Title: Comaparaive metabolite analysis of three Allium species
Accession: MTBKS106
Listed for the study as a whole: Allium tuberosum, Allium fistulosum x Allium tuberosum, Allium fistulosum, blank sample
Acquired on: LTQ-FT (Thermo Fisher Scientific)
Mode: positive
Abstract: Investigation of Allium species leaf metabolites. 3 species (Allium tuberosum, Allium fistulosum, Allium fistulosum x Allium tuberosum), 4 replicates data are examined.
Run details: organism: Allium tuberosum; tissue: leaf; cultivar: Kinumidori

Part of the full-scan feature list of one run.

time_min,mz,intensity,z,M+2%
0.30,308.001,5.2e5,-,-
0.38,610.276,1.2e5,-,-
0.40,309.998,6.2e5,-,-
0.40,235.181,3.7e5,-,-
0.60,309.998,5.3e5,1,38
0.60,308.002,4.8e5,-,-
0.60,235.181,3.6e5,-,-
0.65,308.001,5.0e5,-,-
0.65,235.181,3.2e5,1,-
0.79,309.998,5.2e5,-,-
0.79,235.181,3.4e5,1,-
0.89,308.002,4.5e5,1,109
0.89,235.181,3.5e5,1,-
0.89,311.995,2.0e5,1,-
0.96,308.001,5.4e5,1,91
0.96,609.272,3.8e5,1,-
1.04,235.181,3.0e5,-,-
1.23,308.001,5.2e5,-,-
1.23,609.272,3.5e5,-,-
1.38,308.002,4.2e5,-,-
1.43,235.181,3.4e5,-,-
1.43,311.995,1.8e5,1,-
1.55,309.999,5.9e5,-,-
1.55,235.181,3.9e5,1,-
1.55,376.039,1.1e5,-,-
1.70,309.998,5.3e5,1,-
1.75,308.002,4.4e5,1,18
1.79,308.001,1.0e6,1,101
1.79,609.272,6.8e5,-,-
1.79,311.995,3.8e5,1,8
1.79,611.289,2.0e5,1,-
1.79,376.039,1.4e5,1,-
1.79,540.614,1.3e5,3,-
2.09,309.998,4.7e5,1,37
2.11,235.181,5.3e5,1,-
2.21,235.181,3.1e5,-,-
2.26,308.001,5.2e5,-,-
2.31,308.002,5.0e5,-,-
2.41,235.181,3.7e5,-,-
2.51,309.998,5.4e5,-,-
2.51,308.001,5.4e5,-,-
2.68,309.998,5.5e5,1,3
2.68,235.181,3.7e5,1,-
2.75,308.002,4.6e5,-,-
2.82,810.429,8.8e5,-,-
2.87,235.181,3.6e5,1,-
2.92,309.998,4.9e5,-,-
3.00,311.996,1.9e5,-,-
3.19,610.285,1.2e6,1,-
3.19,811.421,8.6e5,1,-
3.19,308.002,6.6e5,1,106
3.19,235.181,4.7e5,1,-
3.19,311.995,2.6e5,1,11
3.24,308.001,6.7e5,-,-
3.46,609.273,4.4e5,-,-
3.51,308.002,5.5e5,1,10
3.51,235.181,4.5e5,-,-
3.56,308.001,5.1e5,1,11
3.61,235.181,3.7e5,1,-
3.61,311.995,1.8e5,-,-
3.66,235.181,3.0e5,1,-
3.73,235.181,3.4e5,-,-
3.76,609.272,3.3e5,-,-
3.80,308.002,4.3e5,-,-
3.88,308.001,5.5e5,-,-
3.93,308.002,4.4e5,-,-
3.93,235.181,3.5e5,-,-
3.93,311.996,1.6e5,-,-
4.00,309.999,4.6e5,-,-
4.15,309.998,4.9e5,1,38
4.17,235.181,3.6e5,-,-
4.35,309.999,4.4e5,-,-
4.47,309.998,4.5e5,-,-
4.47,235.181,3.4e5,-,-
4.57,308.001,8.8e5,1,91
4.57,609.272,6.1e5,-,-
4.57,311.995,3.1e5,1,12
4.64,309.998,5.1e5,-,-
4.64,235.181,3.5e5,1,-
4.64,610.276,1.1e5,-,-
4.66,308.002,4.5e5,-,-
4.86,309.998,4.8e5,1,38
4.86,235.181,3.6e5,-,-
4.98,310.000,4.2e5,-,-
5.06,308.002,4.5e5,-,-
5.06,235.181,3.4e5,-,-
5.11,308.001,5.0e5,1,89
5.23,309.999,4.5e5,-,-
5.33,308.001,5.3e5,1,101
5.33,609.272,3.9e5,-,-
5.33,311.995,1.9e5,1,-
5.35,235.181,3.5e5,1,-
5.58,308.001,4.7e5,-,-
5.65,308.001,5.4e5,1,103
5.65,235.181,3.9e5,-,-
5.65,311.995,2.1e5,1,-
5.65,610.276,1.2e5,-,-
5.65,810.381,1.1e5,-,-
5.85,235.181,2.9e5,-,-
5.89,235.181,3.1e5,-,-
